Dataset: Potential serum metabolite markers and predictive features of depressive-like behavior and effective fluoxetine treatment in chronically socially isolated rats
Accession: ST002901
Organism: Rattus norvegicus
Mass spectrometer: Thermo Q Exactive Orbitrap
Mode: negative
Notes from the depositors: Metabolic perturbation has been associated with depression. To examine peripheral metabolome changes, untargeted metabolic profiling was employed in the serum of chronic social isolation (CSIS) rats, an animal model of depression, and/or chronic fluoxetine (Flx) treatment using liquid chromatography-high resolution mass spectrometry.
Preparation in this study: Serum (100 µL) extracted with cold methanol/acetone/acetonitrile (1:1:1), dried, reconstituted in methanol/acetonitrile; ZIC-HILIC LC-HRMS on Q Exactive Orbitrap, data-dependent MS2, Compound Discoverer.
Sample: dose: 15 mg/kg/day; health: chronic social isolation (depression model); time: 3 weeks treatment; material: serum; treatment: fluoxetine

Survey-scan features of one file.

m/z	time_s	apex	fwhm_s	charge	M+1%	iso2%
268.0496	375	1.0e5	13	-	-	-
242.0132	375	6.9e4	13	-	-	-
288.1090	375	5.9e4	10	-	-	-
294.0652	375	3.2e4	17	-	-	-
364.0521	375	2.9e4	30	-	-	-
98.0258	375	1.2e4	37	-	-	-
172.0624	375	8.1e3	34	-	-	-
146.9672	378	9.3e4	24	-	-	-
247.0030	378	8.7e4	13	-	-	-
153.0205	378	8.1e4	13	-	-	-
242.0521	378	7.4e4	33	-	-	-
109.0308	378	7.2e4	17	-	-	-
250.0642	378	4.7e4	17	-	-	-
586.2146	378	2.4e4	13	-	-	-
173.0828	378	2.0e4	133	-	-	-
160.0262	378	1.9e4	23	-	-	-
189.9977	378	1.7e4	36	-	-	-
144.0677	378	1.5e4	40	-	-	-
220.0216	378	1.4e4	13	-	-	-
284.0625	378	1.4e4	13	-	-	-
278.0703	381	3.0e5	13	1	8	4
203.0376	381	1.3e5	50	1	8	-
346.1079	381	1.1e5	13	-	-	-
243.9681	381	8.9e4	74	-	-	-
71.0139	381	7.2e4	37	-	-	-
218.0674	381	5.1e4	17	-	-	-
348.1123	381	4.3e4	13	-	-	-
738.5090	381	4.2e4	13	1	42	-
138.0320	381	4.0e4	37	-	-	-
202.0412	381	3.3e4	40	-	-	-
293.6299	381	3.0e4	23	-	-	-
191.0571	381	2.6e4	36	-	-	-
382.0843	381	2.4e4	10	-	-	-
278.9993	381	1.3e4	13	-	-	-
174.0027	381	1.1e4	33	-	-	-
695.4664	381	1.1e4	13	-	-	-
122.8956	381	9.9e3	17	-	-	-
128.0115	381	7.7e3	27	-	-	-
197.8086	385	3.3e5	20	-	-	-
89.0226	385	2.9e5	50	-	-	-
195.8115	385	2.2e5	20	-	-	-
199.8057	385	1.3e5	20	-	-	-
395.0805	385	4.2e4	23	-	-	-
201.8028	385	3.6e4	33	-	-	-
108.0230	385	2.3e4	13	-	-	-
229.0832	385	1.8e4	13	-	-	-
312.0581	385	1.7e4	13	-	-	-
740.5216	385	1.7e4	20	-	-	-
125.8745	385	1.3e4	36	-	-	-
68.9958	385	9.4e3	13	-	-	-
313.0928	388	1.1e5	13	-	-	-
807.4329	388	5.1e4	13	-	-	-
257.8195	388	3.7e4	30	-	-	-
379.0130	392	4.0e5	20	1	15	-
74.0249	392	6.0e4	13	-	-	-
89.0020	392	5.1e4	40	-	-	-
255.8224	392	3.5e4	30	-	-	-
572.2430	392	3.5e4	16	-	-	-
714.5088	392	1.7e4	17	-	-	-
337.0390	395	3.5e5	13	-	-	-
89.0223	395	2.7e5	53	-	-	-
453.0958	395	2.0e5	10	-	-	-
203.0681	395	1.8e5	13	-	-	-
246.0078	395	1.4e5	10	-	-	-
380.1751	395	1.2e5	13	1	26	-
247.0282	395	1.1e5	10	-	-	-
277.0387	395	9.6e4	10	-	-	-
173.0576	395	9.4e4	16	-	-	-
236.0487	395	8.6e4	16	-	-	-
168.9822	395	8.2e4	16	-	-	-
414.0323	395	4.5e4	13	-	-	-
321.1190	395	3.7e4	23	-	-	-
164.8920	395	3.4e4	23	-	-	-
133.9931	395	2.7e4	20	-	-	-
100.0050	395	2.3e4	40	-	-	-
202.0729	395	2.2e4	26	-	-	-
174.8299	395	2.2e4	20	-	-	-
259.9629	395	2.2e4	100	-	-	-
306.1017	395	2.1e4	16	-	-	-
275.0710	395	2.0e4	10	-	-	-
178.9212	395	2.0e4	23	-	-	-
186.9153	395	1.7e4	40	-	-	-
79.9561	395	1.6e4	23	-	-	-
137.9878	395	1.5e4	23	-	-	-
156.0062	395	1.3e4	186	-	-	-
84.9436	395	1.2e4	20	-	-	-
116.0730	395	1.1e4	87	-	-	-
85.0048	395	1.1e4	23	-	-	-
147.0311	398	4.8e5	43	-	-	-
157.0265	398	4.8e5	13	1	5	5
103.0412	398	3.9e5	43	-	-	-
281.0602	398	3.2e5	13	-	-	-
129.0571	398	2.9e5	67	-	-	-
164.0589	398	2.8e5	13	-	-	-
116.9299	398	2.8e5	20	-	-	-
132.8691	398	2.8e5	37	-	-	-
269.0878	398	2.8e5	13	-	-	-
279.6143	398	2.7e5	16	2	34	-
280.6222	398	2.4e5	13	2	24	-
133.0155	398	2.2e5	20	-	-	-
251.0774	398	2.2e5	13	-	-	-
118.9054	398	2.2e5	26	-	-	-
433.1139	398	2.2e5	13	-	-	-
113.0371	398	1.9e5	16	-	-	-
512.2683	398	1.9e5	13	1	34	-
228.0104	398	1.8e5	10	-	-	-
231.9319	398	1.7e5	70	-	-	-
173.9984	398	1.7e5	13	-	-	-
376.6432	398	1.6e5	10	2	53	-
113.0259	398	1.5e5	20	-	-	-
191.0206	398	1.3e5	20	-	-	-
335.1155	398	1.3e5	13	-	-	-
157.0155	398	1.3e5	20	-	-	-
345.0398	398	1.3e5	13	-	-	-
66.0097	398	1.1e5	23	-	-	-
168.0167	398	1.0e5	16	-	-	-
160.8980	398	1.0e5	20	-	-	-
230.9972	398	9.4e4	16	-	-	-
265.1479	398	9.3e4	16	-	-	-
170.8343	398	9.3e4	13	-	-	-
277.0540	398	8.7e4	13	-	-	-
323.9027	398	8.6e4	13	-	-	-
214.9745	398	7.0e4	13	-	-	-
262.9864	398	6.6e4	13	-	-	-
391.0887	398	6.5e4	13	-	-	-
110.9772	398	6.3e4	16	-	-	-
325.8996	398	6.0e4	13	-	-	-
264.0547	398	6.0e4	16	-	-	-
318.0051	398	6.0e4	13	-	-	-
324.9654	398	6.0e4	13	-	-	-
287.9260	398	5.9e4	13	-	-	-
283.1035	398	5.8e4	13	-	-	-
456.2087	398	5.7e4	13	-	-	-
102.9580	398	5.6e4	16	-	-	-
325.1843	398	5.6e4	16	-	-	-
291.0046	398	5.6e4	13	-	-	-
279.1082	398	5.6e4	10	-	-	-
168.8373	398	5.5e4	16	-	-	-
146.0470	398	5.4e4	67	-	-	-
326.9627	398	5.0e4	16	-	-	-
197.0077	398	4.9e4	13	-	-	-
63.9925	398	4.9e4	20	-	-	-
263.0231	398	4.8e4	16	-	-	-
339.1997	398	4.5e4	13	-	-	-
189.0414	398	4.5e4	16	-	-	-
130.0885	398	4.4e4	13	-	-	-
311.1688	398	4.3e4	16	-	-	-
93.0102	398	4.1e4	67	-	-	-
172.8313	398	4.1e4	20	-	-	-
671.4658	398	3.7e4	30	-	-	-
309.1744	398	3.4e4	26	-	-	-
187.9426	398	3.4e4	20	-	-	-
361.1508	398	3.3e4	26	-	-	-
144.9605	398	3.1e4	16	-	-	-
292.6042	398	3.0e4	23	-	-	-
286.6218	398	2.6e4	23	-	-	-
173.0465	398	2.6e4	13	-	-	-
94.9816	398	2.5e4	20	-	-	-
189.9324	398	2.4e4	26	-	-	-
177.0414	398	2.4e4	63	-	-	-
353.2008	398	2.4e4	13	-	-	-
260.0824	398	2.2e4	16	-	-	-
124.0174	398	2.1e4	13	-	-	-
160.0448	398	2.0e4	57	-	-	-
173.0074	398	2.0e4	23	-	-	-
62.9853	398	1.9e4	23	-	-	-
222.9999	398	1.8e4	23	-	-	-
699.4970	398	1.8e4	26	-	-	-
239.0779	398	1.7e4	23	-	-	-
168.0313	398	1.6e4	30	-	-	-
161.8434	398	1.5e4	16	-	-	-
191.9947	398	1.4e4	63	-	-	-
61.9752	398	1.2e4	26	-	-	-
160.8431	401	3.4e5	23	-	-	-
126.9372	401	3.4e5	67	-	-	-
222.0810	401	2.8e5	13	-	-	-
162.8402	401	2.7e5	23	-	-	-
215.0334	401	2.4e5	23	1	8	32
75.0090	401	1.7e5	183	-	-	-
164.0398	401	1.5e5	13	-	-	-
261.0787	401	1.3e5	16	-	-	-
168.0346	401	1.1e5	13	-	-	-
164.8371	401	1.1e5	23	-	-	-
178.8814	401	1.0e5	26	-	-	-
243.0181	401	8.5e4	16	-	-	-
136.8644	401	7.9e4	67	-	-	-
792.5547	401	7.3e4	16	-	-	-
790.5405	401	7.0e4	10	1	69	-
336.1118	401	6.8e4	16	-	-	-
192.0347	401	6.2e4	13	-	-	-
197.0134	401	5.7e4	16	-	-	-
291.1084	401	5.2e4	16	-	-	-
300.0394	401	5.0e4	13	-	-	-
277.0736	401	5.0e4	23	-	-	-
92.9287	401	4.3e4	13	-	-	-
94.9258	401	4.1e4	16	-	-	-
157.0125	401	4.0e4	53	-	-	-
788.5245	401	3.8e4	10	-	-	-
180.8797	401	3.5e4	26	-	-	-
370.1000	401	3.2e4	10	-	-	-
378.1593	401	2.9e4	16	-	-	-
240.9793	401	2.9e4	16	-	-	-
281.0851	401	2.9e4	20	-	-	-
117.9301	401	2.9e4	20	-	-	-
280.0861	401	2.8e4	17	-	-	-
88.0046	401	2.8e4	53	-	-	-
114.0210	401	2.8e4	30	-	-	-
129.9770	401	2.6e4	16	-	-	-
158.8477	401	2.3e4	23	-	-	-
128.9609	401	2.1e4	33	-	-	-
320.0809	401	2.1e4	33	-	-	-
305.0812	401	2.0e4	13	-	-	-
121.9454	401	2.0e4	26	-	-	-
165.9069	401	1.8e4	33	-	-	-
219.0514	401	1.8e4	23	-	-	-
204.9448	401	1.6e4	26	-	-	-
146.0372	401	1.5e4	47	-	-	-
178.9782	401	1.4e4	30	-	-	-
82.9464	401	1.2e4	80	-	-	-
204.0882	401	1.0e4	64	-	-	-
159.8798	401	1.0e4	26	-	-	-
216.0994	405	3.5e5	13	1	9	-
808.5505	405	1.9e5	13	1	51	-
173.0941	405	8.2e4	13	-	-	-
806.5347	405	7.8e4	10	-	-	-
187.8618	405	7.3e4	33	-	-	-
71.0139	405	7.3e4	23	-	-	-
189.8589	405	6.1e4	16	-	-	-
119.9483	405	5.7e4	13	-	-	-
61.9894	405	5.1e4	20	-	-	-
780.5195	405	4.9e4	17	-	-	-
214.8807	405	4.0e4	26	-	-	-
141.8692	405	3.9e4	33	-	-	-
163.9094	405	3.8e4	20	-	-	-
140.0114	405	3.3e4	20	-	-	-
143.8663	405	3.1e4	30	-	-	-
229.0486	405	3.0e4	13	-	-	-
221.9033	405	2.0e4	20	-	-	-
162.9793	405	1.3e4	33	-	-	-
197.8087	408	3.0e5	10	-	-	-
195.8116	408	2.1e5	10	-	-	-
199.8058	408	1.3e5	10	-	-	-
115.0221	408	2.3e4	14	-	-	-
266.0703	411	4.1e5	14	1	12	-
748.5293	411	2.9e5	10	1	42	-
341.1200	411	2.2e5	14	1	14	-
778.5765	411	1.7e5	10	1	41	-
326.0881	411	1.3e5	14	-	-	-
776.5607	411	8.5e4	10	1	43	-
182.9976	411	7.4e4	23	-	-	-
784.5498	411	7.1e4	17	-	-	-
162.0418	411	6.8e4	24	-	-	-
151.0622	411	6.5e4	14	-	-	-
314.1013	411	5.8e4	14	-	-	-
502.1692	411	3.0e4	27	-	-	-
217.0530	411	2.6e4	14	-	-	-
316.0980	411	1.7e4	14	-	-	-
219.0323	411	1.1e4	34	-	-	-
204.0410	411	8.3e3	21	-	-	-
519.1555	411	7.4e3	17	-	-	-
750.5449	415	3.1e5	14	1	43	-
883.5348	415	2.4e5	17	1	50	-
722.5137	415	1.5e5	14	-	-	-
158.0832	415	1.4e5	17	-	-	-
179.0028	415	8.7e4	14	-	-	-
238.0759	415	8.3e4	17	-	-	-
234.1349	415	4.6e4	14	-	-	-
373.0348	415	3.4e4	20	-	-	-
244.9680	415	1.0e4	40	-	-	-
766.5401	418	5.0e5	14	1	49	-
213.9766	418	3.6e5	14	-	-	-
871.5351	418	1.3e5	14	1	51	-
764.5247	418	8.9e4	21	1	61	-
295.0128	418	7.3e4	27	-	-	-
173.9982	418	7.2e4	14	-	-	-
762.5085	418	6.6e4	20	-	-	-
338.0883	418	6.2e4	17	-	-	-
394.1539	418	5.3e4	17	-	-	-
206.9974	418	5.1e4	24	-	-	-
881.5182	418	4.7e4	14	-	-	-
284.1383	418	4.1e4	17	-	-	-
302.0339	418	3.0e4	17	-	-	-
95.2835	418	2.8e4	14	-	-	-
233.1549	418	1.3e4	47	-	-	-
217.9769	418	1.1e4	27	-	-	-
738.5086	422	2.1e5	17	1	50	-
89.0038	422	5.1e4	21	-	-	-
724.5262	422	2.5e4	14	-	-	-
369.0826	422	2.0e4	24	-	-	-
740.5237	425	2.7e5	14	1	47	-
507.2727	425	9.0e4	14	-	-	-
268.9974	425	7.0e4	14	-	-	-
782.5346	425	6.2e4	24	1	37	-
752.5572	425	4.0e4	21	1	45	-
218.0497	425	3.2e4	14	-	-	-
780.5883	425	2.7e4	24	1	47	-
165.0202	425	2.2e4	20	-	-	-
203.0680	425	1.3e4	17	-	-	-
133.0155	428	2.0e5	13	1	7	-
246.1098	428	1.4e5	13	-	-	-
873.5130	428	1.2e5	13	1	51	-
276.0547	428	9.4e4	17	-	-	-
293.1757	428	6.5e4	44	-	-	-
807.5037	428	4.5e4	13	-	-	-
89.0337	428	4.2e4	44	-	-	-
847.5343	428	3.9e4	13	1	56	-
809.5179	428	3.8e4	17	-	-	-
728.5600	428	3.6e4	10	-	-	-
186.0463	428	3.5e4	36	-	-	-
726.5446	428	2.9e4	14	-	-	-
392.1381	428	2.5e4	27	-	-	-
299.0772	428	2.3e4	17	-	-	-
162.0241	428	1.3e4	17	-	-	-
107.0250	428	9.9e3	13	-	-	-
219.0518	428	9.4e3	13	-	-	-
146.0372	428	9.4e3	26	-	-	-
205.0723	428	9.2e3	27	-	-	-
263.0231	432	2.8e5	13	-	-	-
294.0653	432	1.1e5	20	-	-	-
187.0427	432	1.1e5	36	-	-	-
89.0478	432	7.2e4	31	-	-	-
138.0320	432	4.7e4	53	-	-	-
275.0708	432	4.0e4	20	-	-	-
754.5037	432	3.6e4	13	-	-	-
877.5456	432	3.1e4	13	-	-	-
171.9479	432	2.6e4	33	-	-	-
756.5913	432	2.4e4	13	-	-	-
206.0675	432	2.0e4	17	-	-	-
164.8919	432	1.6e4	26	-	-	-
350.1279	432	1.4e4	20	-	-	-
808.6213	432	1.3e4	17	-	-	-
236.1056	432	1.1e4	24	-	-	-
162.0206	432	9.0e3	20	-	-	-
161.0270	432	8.8e3	34	-	-	-
151.0160	432	7.5e3	17	-	-	-
89.0279	435	2.5e5	37	-	-	-
75.0089	435	2.0e5	13	-	-	-
332.0446	435	1.4e5	13	-	-	-
322.0964	435	8.2e4	33	-	-	-
169.0186	435	7.9e4	13	-	-	-
195.0518	435	7.3e4	27	-	-	-
325.0931	435	3.1e4	17	-	-	-
283.0783	435	3.1e4	26	-	-	-
328.0885	435	2.8e4	20	-	-	-
185.0230	435	2.8e4	13	-	-	-
255.0880	435	2.2e4	20	-	-	-
549.1621	435	2.0e4	13	-	-	-
222.0445	435	1.4e4	20	-	-	-
153.0317	435	1.2e4	30	-	-	-
154.9668	435	1.1e4	24	-	-	-
889.5092	435	1.1e4	13	-	-	-
160.0625	435	1.1e4	23	-	-	-
69.0346	435	7.9e3	23	-	-	-
94.9816	438	4.5e5	13	-	-	-
258.0079	438	4.3e5	13	-	-	-
264.0547	438	3.8e5	17	1	11	-
126.9372	438	3.5e5	33	-	-	-
133.0155	438	2.3e5	29	1	6	-
207.0515	438	2.1e5	63	-	-	-
249.0075	438	2.0e5	13	-	-	-
248.0801	438	1.9e5	13	2	23	-
252.0549	438	1.4e5	13	-	-	-
316.1102	438	1.0e5	13	-	-	-
220.9841	438	9.8e4	13	-	-	-
497.1671	438	9.8e4	13	1	29	-
373.0921	438	9.1e4	13	-	-	-
242.0521	438	8.8e4	30	1	25	-
324.1121	438	7.4e4	16	-	-	-
89.0468	438	6.5e4	17	-	-	-
190.0553	438	5.0e4	20	-	-	-
290.0340	438	4.5e4	13	-	-	-
160.8979	438	4.4e4	33	-	-	-
162.8950	438	3.8e4	30	-	-	-
364.1075	438	3.0e4	23	-	-	-
346.0729	438	2.6e4	13	-	-	-
486.1288	438	1.8e4	13	-	-	-
150.0499	438	1.7e4	37	-	-	-
256.0597	438	1.7e4	26	-	-	-
68.9957	438	1.5e4	56	-	-	-
138.8614	438	1.4e4	67	-	-	-
98.0257	438	1.4e4	53	-	-	-
362.8752	438	1.2e4	27	-	-	-
795.5740	438	1.0e4	24	-	-	-
119.0363	442	4.4e5	34	-	-	-
377.0699	442	2.9e5	13	1	21	-
86.0002	442	2.7e5	59	-	-	-
228.0103	442	2.2e5	13	-	-	-
118.9054	442	2.2e5	29	-	-	-
215.0334	442	1.2e5	26	-	-	-
457.0268	442	9.1e4	13	-	-	-
768.5550	442	7.9e4	10	1	43	-
200.9870	442	7.8e4	13	-	-	-
129.0207	442	5.9e4	23	-	-	-
330.0290	442	5.3e4	13	-	-	-
217.0300	442	4.1e4	20	-	-	-
115.0221	442	2.7e4	26	-	-	-
241.0725	442	2.7e4	20	-	-	-
269.0879	442	2.5e4	30	-	-	-
85.0299	442	2.3e4	26	-	-	-
159.8704	442	1.8e4	26	-	-	-
